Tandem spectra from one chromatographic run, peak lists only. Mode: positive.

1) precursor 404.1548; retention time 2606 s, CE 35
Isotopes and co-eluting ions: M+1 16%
very strong, >50%: [369.171	386.106]
strong, 15-50%: [188.947	231.117	284.260	296.288	326.169	376.311	385.311]
medium, 4-15%: [215.962	225.127	225.755	242.190	246.986	256.238	287.019	297.254	312.129	332.289	340.298	343.841	348.966	354.142	358.276	389.214]

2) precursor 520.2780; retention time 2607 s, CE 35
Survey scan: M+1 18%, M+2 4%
very strong, >50%: [467.110]
strong, 15-50%: [466.507]
medium, 4-15%: [425.005	484.284	484.914]
weak, <4%: [191.029	234.999	249.059	293.048	336.934	439.199]

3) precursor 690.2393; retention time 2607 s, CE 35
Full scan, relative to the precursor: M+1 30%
very strong, >50%: [270.149	420.209]
strong, 15-50%: [288.125	384.284	402.219	540.332	558.261]
medium, 4-15%: [246.242	252.139	271.011	379.041	457.151	672.173]
weak, <4%: [272.134	313.271	366.172	439.183	475.168]

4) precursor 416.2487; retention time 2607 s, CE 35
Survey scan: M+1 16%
very strong, >50%: [399.171]
medium, 4-15%: [147.020	190.847	234.992	353.185]
weak, <4%: [278.896	323.207]

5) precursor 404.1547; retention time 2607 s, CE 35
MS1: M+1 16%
very strong, >50%: [369.176]
strong, 15-50%: [211.213	340.733	357.058	372.260	375.133	375.954	385.131	386.169	389.389	390.207]
medium, 4-15%: [129.140	226.182	240.301	248.286	260.230	283.222	354.142	362.269]

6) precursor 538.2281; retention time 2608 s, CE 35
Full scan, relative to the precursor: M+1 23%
very strong, >50%: [503.384	504.143]
strong, 15-50%: [312.141	324.241	341.139	342.156	359.128	360.077]
medium, 4-15%: [311.202	323.120	494.371	521.276]
weak, <4%: [187.127	193.096	279.123	330.141	438.127]

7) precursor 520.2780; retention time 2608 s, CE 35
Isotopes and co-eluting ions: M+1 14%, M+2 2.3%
very strong, >50%: [466.930]
medium, 4-15%: [425.031	484.819]
weak, <4%: [249.024	439.102]

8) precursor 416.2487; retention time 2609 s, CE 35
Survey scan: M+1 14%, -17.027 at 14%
very strong, >50%: [399.099]
medium, 4-15%: [147.049	191.034	235.028	352.951]
weak, <4%: [279.060	323.134]

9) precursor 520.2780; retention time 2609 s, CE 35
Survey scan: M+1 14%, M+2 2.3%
very strong, >50%: [467.157	468.127]
medium, 4-15%: [426.128	484.800	485.858]
weak, <4%: [249.272	425.189	503.249]

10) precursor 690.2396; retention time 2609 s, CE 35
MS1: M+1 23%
very strong, >50%: [270.114	420.187]
strong, 15-50%: [288.173	384.269	402.242	540.191	558.230]
medium, 4-15%: [246.133	252.106	271.044	379.203	457.158	672.198]
weak, <4%: [272.061	313.071	475.071]

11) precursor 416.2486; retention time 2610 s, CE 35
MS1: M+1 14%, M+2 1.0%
very strong, >50%: [399.136]
medium, 4-15%: [147.043	235.089	278.991	353.119]
weak, <4%: [191.101	322.974]

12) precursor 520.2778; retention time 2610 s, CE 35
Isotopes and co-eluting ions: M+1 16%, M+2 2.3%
very strong, >50%: [467.991]
strong, 15-50%: [467.315]
medium, 4-15%: [425.881	485.809]
weak, <4%: [248.960	338.173	439.988	484.746]

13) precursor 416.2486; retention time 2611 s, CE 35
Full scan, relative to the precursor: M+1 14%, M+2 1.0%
very strong, >50%: [400.156]
strong, 15-50%: [399.312]
medium, 4-15%: [353.023	353.907]
weak, <4%: [147.009	190.962	191.947	234.754	236.073	373.268]

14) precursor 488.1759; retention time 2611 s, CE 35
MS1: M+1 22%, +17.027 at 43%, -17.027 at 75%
very strong, >50%: [306.984	470.656]
strong, 15-50%: [163.035	289.040	469.749]
medium, 4-15%: [144.915	288.211	306.228	326.099	444.382	452.851]
weak, <4%: [271.318	277.165	304.359	308.283	311.284	356.309	407.156	421.993	430.448	434.290	460.562	472.037	479.227]

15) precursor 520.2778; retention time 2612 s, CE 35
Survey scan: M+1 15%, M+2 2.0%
very strong, >50%: [468.007]
strong, 15-50%: [467.308]
medium, 4-15%: [426.197	485.854]
weak, <4%: [425.456	440.159	503.239]

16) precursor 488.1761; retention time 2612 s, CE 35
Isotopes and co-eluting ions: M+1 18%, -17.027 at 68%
very strong, >50%: [289.008	307.071	470.460]
strong, 15-50%: [162.919	306.358]
medium, 4-15%: [270.982	325.293	326.296	444.313	452.264	452.986	467.456	471.143]
weak, <4%: [145.031	261.221	311.155	335.098	336.083	359.193	407.067	411.169	421.439	425.267	458.367	461.412]

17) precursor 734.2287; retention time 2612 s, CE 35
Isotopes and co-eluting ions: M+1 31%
very strong, >50%: [602.232]
strong, 15-50%: [314.167	332.193	464.271]
medium, 4-15%: [271.063	296.246	410.160	428.277	446.211	584.254]
weak, <4%: [688.226]

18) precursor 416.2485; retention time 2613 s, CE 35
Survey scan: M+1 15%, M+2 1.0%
very strong, >50%: [400.278]
strong, 15-50%: [354.030	399.341]
medium, 4-15%: [190.899	352.899]
weak, <4%: [146.958	192.016	235.041	236.114	278.878	280.012	324.083]

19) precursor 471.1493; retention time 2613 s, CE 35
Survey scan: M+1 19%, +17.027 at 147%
very strong, >50%: [427.283	453.105]
strong, 15-50%: [288.984	385.219	444.371]
medium, 4-15%: [165.147	197.160	223.139	257.207	261.315	289.835	297.211	309.017	311.323	317.300	323.206	329.394	331.125	339.315	347.214	363.420	391.340	424.677	429.179	429.959	435.009	439.309	448.663]

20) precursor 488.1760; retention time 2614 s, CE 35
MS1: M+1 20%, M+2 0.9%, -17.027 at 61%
very strong, >50%: [306.878	470.572]
strong, 15-50%: [162.979	288.799	469.801]
medium, 4-15%: [271.064	326.165	335.207	442.322]
weak, <4%: [316.036	341.036	401.454	440.336	444.225	453.533	468.851]

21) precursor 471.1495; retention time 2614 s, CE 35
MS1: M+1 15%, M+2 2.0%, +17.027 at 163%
very strong, >50%: [427.306]
strong, 15-50%: [289.172	453.167]
medium, 4-15%: [165.086	226.949	266.064	271.216	291.051	309.212	363.061	369.365	371.222	373.344	383.301	398.960	407.097	411.263	413.226	425.322	426.172	435.321	452.365	455.301]
weak, <4%: [257.299	380.814	409.267	433.907	457.256]

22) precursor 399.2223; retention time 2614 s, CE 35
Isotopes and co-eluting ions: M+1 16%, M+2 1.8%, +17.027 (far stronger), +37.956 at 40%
very strong, >50%: [235.101	352.674	353.369	371.994]
strong, 15-50%: [146.954	152.041	190.903	233.073	237.088	243.184	252.763	278.285	279.253	313.212	331.822	336.875	338.203	355.058	369.366	389.752]
medium, 4-15%: [117.113	163.147	175.219	177.166	206.995	208.915	322.961	340.118]

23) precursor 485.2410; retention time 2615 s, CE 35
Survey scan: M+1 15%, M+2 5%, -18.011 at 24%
very strong, >50%: [467.322]
strong, 15-50%: [323.175	441.174]
medium, 4-15%: [191.221	289.072	319.259	333.111	335.228	353.279	439.227	449.327	453.323	468.319	475.744]
weak, <4%: [329.247	355.964	372.274	398.125	409.183	416.187	420.222	421.129	427.192	471.183]

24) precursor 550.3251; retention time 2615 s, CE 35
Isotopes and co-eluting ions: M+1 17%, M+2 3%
very strong, >50%: [497.056]
medium, 4-15%: [191.054	235.006	278.951	455.011]
weak, <4%: [323.125	467.962]

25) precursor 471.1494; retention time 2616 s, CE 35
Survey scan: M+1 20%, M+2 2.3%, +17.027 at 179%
very strong, >50%: [427.334]
strong, 15-50%: [289.208	453.278]
medium, 4-15%: [207.158	251.280	272.901	287.158	288.245	294.227	296.143	302.253	309.228	313.323	317.167	333.188	339.268	361.130	383.330	407.462	408.272	409.489	410.377	424.202	444.288	454.374]
weak, <4%: [264.240	399.339	461.801]

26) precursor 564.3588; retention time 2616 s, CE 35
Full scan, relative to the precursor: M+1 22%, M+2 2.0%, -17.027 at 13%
very strong, >50%: [547.194]
strong, 15-50%: [473.186]
weak, <4%: [295.203]

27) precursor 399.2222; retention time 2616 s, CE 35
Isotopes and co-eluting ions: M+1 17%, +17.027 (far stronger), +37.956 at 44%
very strong, >50%: [146.997	279.132	353.000	381.281]
strong, 15-50%: [120.946	185.046	234.793	255.135	285.313	335.021	351.418	356.215	384.261]
medium, 4-15%: [116.921	136.850	151.090	158.953	191.021	219.182	236.977	238.259	250.908	274.990	355.096	369.085	371.071]

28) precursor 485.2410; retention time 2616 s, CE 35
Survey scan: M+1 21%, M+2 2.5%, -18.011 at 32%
very strong, >50%: [467.225]
strong, 15-50%: [289.150	323.136	333.105	441.191]
medium, 4-15%: [199.018	269.047	305.201	335.078	353.256	391.311	399.282	424.963	427.450	437.261	468.200	476.280]
weak, <4%: [191.097	261.309	281.323	287.027	338.311	387.427	407.157	413.041	439.307	443.115	457.467]

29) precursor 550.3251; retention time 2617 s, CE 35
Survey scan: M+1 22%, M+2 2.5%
very strong, >50%: [497.108]
medium, 4-15%: [191.036	235.058	454.988]
weak, <4%: [279.023	323.077]

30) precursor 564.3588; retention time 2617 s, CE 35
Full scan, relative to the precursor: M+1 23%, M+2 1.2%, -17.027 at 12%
very strong, >50%: [547.183]
strong, 15-50%: [473.216]

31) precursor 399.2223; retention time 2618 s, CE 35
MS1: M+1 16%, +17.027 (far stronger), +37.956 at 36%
very strong, >50%: [352.926]
strong, 15-50%: [147.056	190.980	235.011	279.030	295.086	323.178	381.234]
medium, 4-15%: [133.130	203.218	204.965	265.007	276.897	297.244	301.167	311.235	350.273	357.227	367.266	368.072	369.976	372.118	384.270]

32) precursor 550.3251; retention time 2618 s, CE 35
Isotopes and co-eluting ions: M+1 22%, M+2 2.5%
very strong, >50%: [497.077]
medium, 4-15%: [234.944	454.949]
weak, <4%: [190.967	278.998	323.164	498.174]

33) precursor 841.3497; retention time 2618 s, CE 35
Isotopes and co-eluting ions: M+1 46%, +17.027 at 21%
very strong, >50%: [809.200]
strong, 15-50%: [626.312	647.303	652.368	679.160	684.265]
medium, 4-15%: [464.314	522.283	603.225	629.308	643.256	670.168	791.271]
weak, <4%: [401.296	490.238	611.318	823.328]

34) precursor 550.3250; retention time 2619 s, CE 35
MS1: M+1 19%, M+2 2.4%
very strong, >50%: [497.239]
strong, 15-50%: [496.598]
medium, 4-15%: [190.962	235.037	323.121	455.050]
weak, <4%: [279.046]

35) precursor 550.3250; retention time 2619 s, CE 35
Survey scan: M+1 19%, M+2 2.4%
very strong, >50%: [497.105]
medium, 4-15%: [455.069]
weak, <4%: [191.057	234.948	279.162	323.058	498.084]

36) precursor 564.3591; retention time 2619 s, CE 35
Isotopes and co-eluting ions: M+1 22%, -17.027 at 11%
very strong, >50%: [547.160]
strong, 15-50%: [473.304]

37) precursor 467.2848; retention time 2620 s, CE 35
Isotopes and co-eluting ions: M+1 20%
very strong, >50%: [449.368]
strong, 15-50%: [147.118	305.190]
medium, 4-15%: [191.080	205.111	235.010	272.994	287.360	289.009	313.219	335.203	337.061	382.817	405.243	409.481	424.660	431.401	437.239	438.743	439.344]
weak, <4%: [165.015	242.940	269.084	303.053	345.944	353.179	381.352	413.350]

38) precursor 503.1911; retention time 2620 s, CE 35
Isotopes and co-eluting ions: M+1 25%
very strong, >50%: [323.194]
strong, 15-50%: [311.178	341.190	485.472]
medium, 4-15%: [161.054	174.948	216.976	291.072	321.309	335.183	349.209	379.295	415.162	429.347	439.073	441.292	459.121	468.299	471.353	484.774	486.367	493.794]
weak, <4%: [288.083	327.191	333.770	380.352	418.998	457.403]

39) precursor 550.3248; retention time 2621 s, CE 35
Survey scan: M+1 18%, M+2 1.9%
very strong, >50%: [497.086]
medium, 4-15%: [455.026	498.065]
weak, <4%: [191.064	234.957	278.898	323.003]

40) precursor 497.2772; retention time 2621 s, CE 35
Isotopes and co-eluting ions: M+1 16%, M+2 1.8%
very strong, >50%: [146.962	191.045	453.274	479.311]
strong, 15-50%: [235.016	323.091	455.112]
medium, 4-15%: [189.073	190.167	241.061	279.078	321.281	331.951	334.179	373.008	381.187	408.789	411.013	437.230	438.353	461.314	469.471	480.110]
weak, <4%: [249.286	287.352	334.966	412.290	467.116]

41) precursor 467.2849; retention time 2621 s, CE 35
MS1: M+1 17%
very strong, >50%: [305.165	449.250]
strong, 15-50%: [438.873]
medium, 4-15%: [145.019	146.984	187.237	191.020	203.023	205.084	235.101	249.061	269.035	286.774	290.908	292.702	326.211	333.209	378.911	402.278	406.319	421.249	431.002	437.986	450.351]
weak, <4%: [201.009	317.264	337.205	405.285]

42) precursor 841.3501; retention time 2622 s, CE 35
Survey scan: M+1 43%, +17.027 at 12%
very strong, >50%: [809.220]
strong, 15-50%: [626.241	647.294	652.220	679.204	684.215]
medium, 4-15%: [490.195	522.215	629.206	643.232	670.170	791.252]
weak, <4%: [401.239	464.343	603.255	611.287	773.340	805.147	823.283]

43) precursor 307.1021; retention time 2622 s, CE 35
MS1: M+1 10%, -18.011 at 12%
very strong, >50%: [289.270	290.176	292.207]
strong, 15-50%: [126.907	187.064	245.176	247.138	248.275	279.117]
medium, 4-15%: [109.133	113.009	133.154	150.098	153.907	163.820	194.144	216.084	224.808	233.122	243.172	259.203	260.967	261.852	264.275	265.258	270.951	271.838	277.306]

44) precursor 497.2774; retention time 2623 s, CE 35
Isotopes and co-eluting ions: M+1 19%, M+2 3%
very strong, >50%: [147.015	191.013	479.178]
strong, 15-50%: [234.940	279.051	323.009	453.276	455.160]
medium, 4-15%: [145.035	161.181	189.120	314.110	411.206	419.243	437.269	461.235	480.147]
weak, <4%: [166.085	194.090	233.115	331.204	332.301	355.397	369.122	380.433	424.302	480.892	482.266]

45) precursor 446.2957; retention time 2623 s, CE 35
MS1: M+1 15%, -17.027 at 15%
very strong, >50%: [429.156]
weak, <4%: [147.008	341.163]

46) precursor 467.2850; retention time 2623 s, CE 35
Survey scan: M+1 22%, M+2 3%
very strong, >50%: [305.173	449.261]
strong, 15-50%: [269.259	287.143]
medium, 4-15%: [146.997	176.921	190.975	204.884	233.173	235.024	248.969	253.222	288.894	291.307	317.296	379.330	395.472	421.317	425.176	439.232	440.295]
weak, <4%: [255.960	256.958	258.923	333.094	342.260	407.305	427.991]

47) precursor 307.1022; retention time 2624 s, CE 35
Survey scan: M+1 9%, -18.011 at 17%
very strong, >50%: [289.133	290.096]
strong, 15-50%: [145.079	205.009	247.002	288.258	292.272]
medium, 4-15%: [95.110	104.964	208.988	216.837	221.133	228.074	229.080	244.098	261.083	262.038	262.994	265.273	271.091	274.024	276.288	278.898	285.228	298.142]
weak, <4%: [163.081	169.183	232.738]

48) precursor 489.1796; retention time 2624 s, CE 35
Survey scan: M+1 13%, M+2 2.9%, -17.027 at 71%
very strong, >50%: [307.052	308.169	471.398]
strong, 15-50%: [288.929	289.940	327.275	399.790	470.559	472.104]
medium, 4-15%: [237.300	268.269	272.122	309.319	310.244	317.220	320.186	399.177	401.073	402.298	429.308	431.502	443.241	444.753	445.450	453.186	454.004	459.209	480.449]

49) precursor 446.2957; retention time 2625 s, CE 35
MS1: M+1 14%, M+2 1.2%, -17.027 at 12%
very strong, >50%: [429.145]
weak, <4%: [147.096	341.175]

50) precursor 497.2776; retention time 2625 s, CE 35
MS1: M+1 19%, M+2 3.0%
very strong, >50%: [146.929	190.899	479.290]
strong, 15-50%: [234.978	278.843	453.223	455.004]
medium, 4-15%: [161.052	189.117	232.960	333.169	437.166	439.377	445.533	461.157	462.230]
weak, <4%: [193.239	231.181	314.137	317.390	323.113	335.053	355.331	369.167	410.329	411.216	480.382	484.517]

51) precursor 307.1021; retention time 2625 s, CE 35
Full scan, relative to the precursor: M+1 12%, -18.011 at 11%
very strong, >50%: [204.999	289.188	290.181]
strong, 15-50%: [126.999	265.014	279.233	292.148]
medium, 4-15%: [186.885	221.125	235.102	247.087	261.225	270.301	271.076	275.039	276.078	300.811]
weak, <4%: [94.992	108.964	122.912	147.013	165.060	180.960	210.157	217.277	254.317	263.038	293.082]

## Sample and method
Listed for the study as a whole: Petroselinum crispum, blank sample
Acquired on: LTQ-FT (Thermo Fisher Scientific)
Sample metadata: cultivar: Paramount; organism: Petroselinum crispum; treatment: greenhouse grown, 34S labeled
Project: LC-MS analysis of parsley
